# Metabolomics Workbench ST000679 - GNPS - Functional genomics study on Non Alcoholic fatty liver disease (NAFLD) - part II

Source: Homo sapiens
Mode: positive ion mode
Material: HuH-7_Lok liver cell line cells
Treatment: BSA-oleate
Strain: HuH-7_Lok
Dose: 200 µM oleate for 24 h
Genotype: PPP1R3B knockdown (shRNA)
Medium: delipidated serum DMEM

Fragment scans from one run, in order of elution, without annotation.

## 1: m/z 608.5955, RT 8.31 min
224.2364	3
236.2375	24
250.2538	10
254.2477	4
339.2918	4
560.5701	2
572.5806	9
590.5818	100
608.5948	25

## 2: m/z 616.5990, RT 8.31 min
121.1024	1
236.2358	2
238.2505	2
250.2515	20
262.2560	8
264.2639	1
268.2628	3
280.2540	2
313.2726	4
314.2751	4
315.2682	1
315.2812	1
328.2944	2
341.3046	1
342.3097	5
343.3072	2
343.3294	2
565.3617	1
579.5302	1
580.5458	1
581.5453	18
586.5848	1
586.6066	1
598.5405	1
598.5950	11
599.5413	2
599.5629	1
616.5981	100

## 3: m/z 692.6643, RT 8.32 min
59.0624	3
299.2768	4
300.2760	5
301.1429	8
301.2808	3
302.1469	5
317.2863	7
318.2897	9
319.2932	5
339.2902	35
340.2945	60
341.2967	32
367.3246	2
391.3217	17
392.3243	43
393.3282	30
413.2651	18
414.2709	27
577.5222	7
583.5392	3
657.5739	96
674.5684	2
675.5843	100

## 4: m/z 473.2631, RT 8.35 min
59.0622	22
88.1206	2
301.1552	4
347.1071	4
378.9108	12
413.2711	19
414.2803	4
473.2601	100

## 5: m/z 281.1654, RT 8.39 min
121.0283	4
122.0315	3
123.0338	3
149.0227	56
150.0267	86
151.0276	100
205.0870	5
206.0898	10
207.0914	19
281.1670	26

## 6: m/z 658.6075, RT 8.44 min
265.2508	1
281.0179	1
313.2773	1
497.3825	1
581.3364	1
593.3818	3
623.5580	1
641.5029	1
656.5187	1
658.6067	100

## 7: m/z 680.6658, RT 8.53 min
59.0627	4
341.3074	2
342.3090	4
343.3105	3
378.3106	3
379.3113	2
381.2997	19
383.3165	2
409.3316	18
439.2022	4
495.2660	18
551.3283	21
575.5002	14
603.5382	3
607.3909	32
645.5739	9
663.4550	100
663.5811	6
680.6616	31

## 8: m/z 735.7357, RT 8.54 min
59.0643	1
88.1127	22
184.0725	6
185.0762	1
262.2557	1
321.2150	1
349.2432	2
409.3204	1
550.4955	1
612.6102	2
630.6150	21
647.4972	1
648.6240	6
648.6579	1
669.5305	1
675.5336	6
700.6155	1
702.4960	2
735.7359	100

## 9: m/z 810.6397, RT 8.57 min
184.0731	2
271.2502	1
350.3790	1
362.1638	1
363.2900	13
448.3542	11
486.3022	2
519.4470	1
521.4528	3
521.4812	1
539.4603	1
547.4651	2
549.4909	1
551.4964	1
575.5016	1
603.5327	1
625.5283	1
669.6214	6
670.5848	1
750.5812	1
775.6832	2
792.6404	1
793.5377	1
808.0274	1
810.6303	100

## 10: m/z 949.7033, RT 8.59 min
184.0715	4
301.1401	7
670.6082	13
671.5638	100

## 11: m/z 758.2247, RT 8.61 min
147.0658	2
184.0732	2
207.0323	1
221.0852	3
266.9978	1
281.0513	13
326.9660	1
341.0191	4
355.0688	4
369.1225	1
415.0321	3
429.0887	6
503.1102	10
617.5851	1
673.6282	1
698.5850	1
741.2220	1
758.2218	100

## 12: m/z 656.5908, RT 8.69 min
183.1702	2
262.2496	3
281.0139	2
309.0452	3
340.2923	3
341.2936	2
355.3155	1
355.3277	1
356.3234	2
356.3424	1
357.3288	3
383.3135	7
411.3473	10
439.3752	41
467.4101	10
495.4405	9
591.3721	4
619.5573	1
620.5609	1
621.4214	1
621.5753	19
638.6173	2
639.5831	2
656.5842	100

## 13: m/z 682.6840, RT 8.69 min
59.0631	4
339.2932	5
340.2920	11
341.2938	8
355.3180	4
356.3288	3
368.3350	3
381.3378	5
382.3368	10
383.3439	9
395.3453	5
423.3739	3
495.2684	4
496.2775	8
497.2666	12
551.3267	4
552.3248	7
553.3391	17
577.5236	5
608.4007	8
609.3970	24
619.6245	7
645.5950	3
646.5798	5
647.5867	64
665.4573	100
665.5698	6
665.6039	12

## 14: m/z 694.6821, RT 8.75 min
59.0621	5
299.2766	3
300.2795	5
301.2819	3
317.2767	3
318.2880	9
319.2910	4
341.3038	16
342.3062	27
343.3126	15
391.3193	9
392.3262	22
393.3272	16
395.3184	10
409.3308	4
423.3476	4
575.4946	3
579.5304	100
589.5151	5
659.5848	70
677.5952	36

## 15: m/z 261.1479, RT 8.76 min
54.9870	6
98.9747	100
99.9816	16
140.0002	7
140.0085	9
158.9944	27
159.0323	59
159.9997	25
160.0328	39
201.0294	17
201.0658	86
219.0537	23
219.1081	12
226.1724	18
244.1555	6

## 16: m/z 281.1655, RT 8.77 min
121.0281	5
122.0316	4
123.0338	4
149.0233	61
150.0264	88
151.0287	100
205.0840	4
206.0887	9
207.0912	17
281.1661	24

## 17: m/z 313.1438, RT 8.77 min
55.0606	4
59.0626	4
67.0599	3
91.0555	96
121.0324	9
125.0970	2
149.0236	100
165.1365	6
170.0934	2
194.0912	7
205.0823	15
205.0915	9
212.1455	5
226.9851	3
257.2518	3
296.2130	5
313.1466	58

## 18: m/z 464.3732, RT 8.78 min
74.0982	51
102.1233	5
171.1420	2
292.3000	5
343.0372	2
381.2069	4
405.2285	5
431.0826	10
431.1005	1
447.0981	4
447.1302	14
464.3766	100

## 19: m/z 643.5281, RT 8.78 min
313.2736	7
314.2759	9
341.3055	14
342.3076	19
369.3399	6
370.3407	9
607.5762	2
608.5718	56
626.5739	2
643.5272	100

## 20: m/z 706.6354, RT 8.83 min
184.0732	3
311.2557	1
313.2774	3
325.2679	3
327.2909	3
337.2650	2
339.2893	5
341.3093	4
355.3150	3
355.3310	2
367.3206	2
383.3149	3
391.3103	1
391.3308	3
405.3346	4
407.3464	5
409.3434	1
409.3596	1
419.3417	2
421.3665	5
433.3685	3
435.3847	4
449.3982	2
671.5992	64
689.6082	21
706.6263	100

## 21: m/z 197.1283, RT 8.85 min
57.0709	13
57.0747	14
81.0767	3
96.0435	9
112.0755	7
113.0356	38
113.0533	7
113.0661	3
114.9499	3
114.9612	7
137.1004	14
137.1145	11
141.0892	18
154.9759	12
155.0448	8
155.0835	46
155.1134	8
155.9883	15
197.1245	100

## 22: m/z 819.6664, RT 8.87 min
429.2451	8
519.4423	1
545.4412	2
545.4687	2
547.4648	6
547.4850	7
548.4847	2
549.4570	1
549.4950	2
573.4921	2
575.5109	4
634.5798	2
678.6567	4
678.6755	1
699.5639	1
699.6255	1
737.5828	1
759.5434	1
759.5706	2
759.6168	4
759.6504	2
761.6084	2
783.6011	2
801.7002	8
802.6633	5
802.7112	5
817.0984	2
819.6716	100

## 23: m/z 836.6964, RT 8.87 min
311.2538	2
519.4407	20
521.4562	13
537.4475	12
545.4608	10
547.4706	100
548.4751	2
549.4853	50
563.4643	6
564.4702	3
565.4800	14
573.4910	11
575.5030	35
576.5043	3
577.5144	5
591.4995	13
603.5195	2
651.5388	5
672.6303	6
783.6869	5
801.6948	64
819.7018	26

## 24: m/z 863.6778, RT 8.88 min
59.0640	1
339.2927	1
545.4561	4
546.4583	9
547.4479	1
547.4770	5
548.4747	10
550.4905	2
563.4701	1
564.5036	1
573.4863	9
574.4944	16
575.5059	7
576.5101	15
590.4966	1
592.5051	2
600.4985	1
602.5244	3
604.5433	1
699.5961	2
699.6403	2
810.7019	4
828.7155	43
845.7471	2
846.7310	10
863.6812	100

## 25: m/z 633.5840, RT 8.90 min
252.2668	9
253.2701	5
264.2684	100
265.2711	75
282.2781	15
283.2803	11
368.3869	3
369.3913	4
603.6273	10
615.6260	47
631.6170	4

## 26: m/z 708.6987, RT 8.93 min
59.0628	10
265.2523	3
409.3309	100
437.3615	4
575.5024	2
603.5347	57
632.6375	4
691.5905	4
708.6880	67

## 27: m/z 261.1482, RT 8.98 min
98.9748	100
99.9804	32
140.0043	22
140.9947	29
141.0058	44
142.0349	7
158.9989	23
159.0317	29
159.9952	4
160.0350	38
200.0254	39
200.9183	17
200.9644	9
201.0190	52
201.0764	17
201.0944	9
242.9771	14

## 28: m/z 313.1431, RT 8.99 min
65.0413	3
88.1120	3
91.0554	65
109.1043	2
142.1207	2
149.0237	100
205.0837	25
239.0696	7
245.2274	3
253.1478	3
295.1907	3
295.2719	2
296.2052	6
296.2416	3
313.1470	51

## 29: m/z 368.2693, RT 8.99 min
88.1125	100
89.1166	39
90.0956	3
90.1205	4
102.1306	5
199.9657	6
323.3073	5
323.3254	2
351.2074	8
351.2449	10
368.2639	77

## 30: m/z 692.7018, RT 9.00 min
59.0626	9
278.2887	1
301.1405	19
302.1431	14
341.3029	4
369.3321	4
413.2710	36
414.2715	60
577.5223	22
634.6529	4
657.5644	3
657.5821	3
657.6115	3
674.6768	10
675.4651	3
675.5515	3
675.5850	2
675.6393	4
692.7038	100

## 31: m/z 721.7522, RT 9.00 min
88.1127	2
311.2586	5
312.2604	3
313.2723	2
339.2886	20
340.2922	16
397.2755	7
421.3667	15
422.3722	24
448.3878	3
449.4007	5
450.3992	10
686.6190	100
704.6273	19

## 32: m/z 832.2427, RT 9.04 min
147.0648	1
221.0840	4
266.9985	1
281.0510	6
295.1023	1
341.0149	3
355.0685	22
400.9905	1
415.0376	2
429.0860	3
429.1113	1
503.1085	4
577.1133	1
577.1335	2
691.6610	1
772.5969	1
772.6268	1
832.2409	100

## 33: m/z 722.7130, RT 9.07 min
59.0626	6
177.1623	2
191.1761	3
245.1895	3
285.2590	2
313.2662	3
397.2794	2
398.2726	3
405.3454	2
409.3335	3
423.3507	100
437.3676	3
451.3750	10
507.4383	2
522.5344	3
575.5060	3
589.5171	2
603.5353	41
617.5565	4
663.4592	2
687.6168	23
704.6790	2
705.4744	2
705.5043	3
705.6287	12
722.7073	41

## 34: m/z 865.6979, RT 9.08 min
547.4717	12
548.4763	21
549.4910	3
550.4924	5
566.4806	1
573.4893	2
574.4891	3
575.5010	20
576.5073	40
577.5128	1
578.5217	2
601.5152	1
602.5202	2
603.5334	1
604.5356	3
812.7289	1
830.7306	28
848.7428	13
865.6947	100

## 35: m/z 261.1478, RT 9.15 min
98.9757	100
99.9780	13
123.0876	13
140.0085	7
140.9957	10
141.0064	10
142.0362	10
145.0975	7
159.0299	7
160.0349	33
200.9222	8
201.0608	12
219.0473	9
220.0889	17
226.1468	13
242.9791	5
244.1212	23
261.1514	9

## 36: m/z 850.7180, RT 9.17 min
521.4567	4
533.4547	10
535.4713	10
537.4834	4
547.4695	7
549.4861	21
550.4874	7
551.4374	16
551.4816	23
553.4493	5
559.4727	12
561.4884	13
563.5003	20
575.5014	73
576.5118	6
577.5179	100
578.5159	5
579.4744	25
589.5194	15
591.5167	12
603.5385	20
605.5175	13
797.7050	5
799.6391	6
815.7119	67
832.7383	4
833.7003	11
833.7401	5

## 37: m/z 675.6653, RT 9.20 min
360.3525	21
640.6288	100
658.6389	3
675.6650	13

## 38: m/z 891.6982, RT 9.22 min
549.4875	2
550.4895	3
573.4869	16
574.4922	31
575.5023	11
576.5088	25
591.4985	3
592.5044	6
600.5122	2
601.5207	8
602.5240	22
603.5360	8
604.5383	19
619.5317	2
620.5284	3
838.7333	8
856.7477	100
874.7603	11

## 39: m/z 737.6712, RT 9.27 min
59.0635	5
409.3289	11
410.3353	12
437.3630	70
438.3647	100
440.3820	6
463.3827	7
464.3809	13
465.3941	33
466.3968	61
491.4097	12
492.4139	24
493.4293	15
494.4290	33
519.4410	8
520.4424	21
521.4600	12
522.4590	32
548.4801	12
549.4854	14
550.4908	37
575.5054	6
576.5088	20
603.5372	12
604.5378	60
632.5720	22
702.5825	19
720.6266	10

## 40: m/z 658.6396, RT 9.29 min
360.3504	13
640.6251	100
658.6430	53

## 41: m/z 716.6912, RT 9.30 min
59.0620	30
369.3586	7
575.5003	45
601.5078	38
609.2352	17
609.2622	4
609.2849	6
681.5667	7
681.5925	7
699.5844	44
716.6936	100

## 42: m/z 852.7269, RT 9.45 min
313.2715	4
339.2879	3
523.4763	6
535.4641	7
537.4736	3
537.4949	5
549.4833	6
551.4340	5
551.5027	11
552.4974	3
553.4487	16
561.4816	4
563.5059	39
565.4722	3
565.5157	7
577.5165	100
578.5196	3
579.4968	37
591.5341	13
593.5233	2
605.5550	2
607.5319	5
817.6651	5
817.7339	2
834.7751	2
835.7171	17

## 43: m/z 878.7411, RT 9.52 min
339.2895	3
549.4868	13
561.4849	7
563.5031	21
565.5161	2
575.5052	6
577.5189	84
578.5206	14
579.4969	100
589.5197	12
591.5219	22
593.5256	3
603.5334	38
604.5327	6
605.5145	65
607.5246	10
619.5280	5
633.5351	4
843.7418	10
860.7725	4
861.7476	15

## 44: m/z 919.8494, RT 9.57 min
339.2908	3
574.4894	2
575.5028	7
576.5082	11
577.5186	8
578.5181	15
591.5034	3
592.5030	4
601.5191	21
602.5223	42
603.5347	48
604.5386	90
605.5433	4
606.5448	4
618.5220	4
619.5277	50
620.5331	94
628.5392	4
629.5493	7
630.5518	20
631.5661	3
632.5676	7
866.7668	8
884.7805	100
901.8013	2
902.7872	23

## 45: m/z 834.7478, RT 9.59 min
59.0629	2
88.1133	11
309.2731	2
313.2759	4
521.4521	16
523.4667	5
534.4869	31
535.4869	76
547.4706	6
547.5032	2
549.4872	100
551.5046	6
561.4490	4
563.4592	2
563.5082	3
575.5065	8
577.5187	15
589.4698	3
816.7429	4
817.7459	81

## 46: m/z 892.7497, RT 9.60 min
339.2879	9
549.4868	5
573.4869	4
575.5038	38
577.5193	46
578.5219	2
579.5289	5
591.5007	11
592.5007	23
593.5084	36
601.5165	8
603.5359	100
604.5385	10
605.5461	22
619.5261	12
621.5451	5
839.7496	2
857.7568	31
875.7668	23

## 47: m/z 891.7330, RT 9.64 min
339.2871	2
545.4534	4
546.4567	7
552.5084	2
566.4839	3
573.4874	3
574.4927	5
575.5019	9
576.5049	18
577.5208	8
578.5239	9
591.4980	56
592.5003	100
602.5211	4
603.5311	24
604.5369	53
606.5564	3
617.5129	3
618.5176	8
619.5299	4
620.5281	10
622.4953	3
856.7422	11
874.7562	24

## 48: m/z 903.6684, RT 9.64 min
102.1286	2
265.2686	2
339.2975	3
575.4982	5
592.5258	3
603.5333	100
604.5324	70
605.5368	3
606.5328	2
621.5344	2
821.6746	5
885.7942	16
885.8475	2
886.7782	10
903.6738	42

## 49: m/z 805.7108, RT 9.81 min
505.4254	14
505.5166	8
506.4250	27
507.4398	11
508.4449	17
519.4426	8
520.4439	16
522.4637	8
522.5232	54
523.5275	100
533.4569	26
534.4599	53
535.4704	26
536.4725	55
540.5300	23
541.5375	41
546.4557	13
547.4722	12
548.4734	30
560.4755	8
561.4873	11
562.4886	30
574.4916	12
575.5052	8
576.5019	21
590.5208	9
787.7719	67
788.6832	12

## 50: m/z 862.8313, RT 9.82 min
59.0632	2
88.1129	83
523.4664	3
547.4729	4
549.4870	11
551.5003	6
562.5236	3
563.4681	9
563.5151	7
575.5008	100
577.5106	44
589.4919	6
591.4875	4
591.5272	2
603.5311	58
845.7346	17
860.0288	4

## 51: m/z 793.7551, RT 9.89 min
237.2208	3
285.2430	3
311.2587	2
313.2746	2
493.4261	30
494.4294	47
495.4419	11
496.4442	17
519.4418	18
520.4449	35
521.4568	61
522.4594	100
523.4698	3
524.4763	5
547.4721	24
548.4754	50
549.4880	28
550.4908	59
575.5042	12
576.5066	34
577.5173	8
578.5225	19
604.5376	6
776.6849	8
791.1705	3
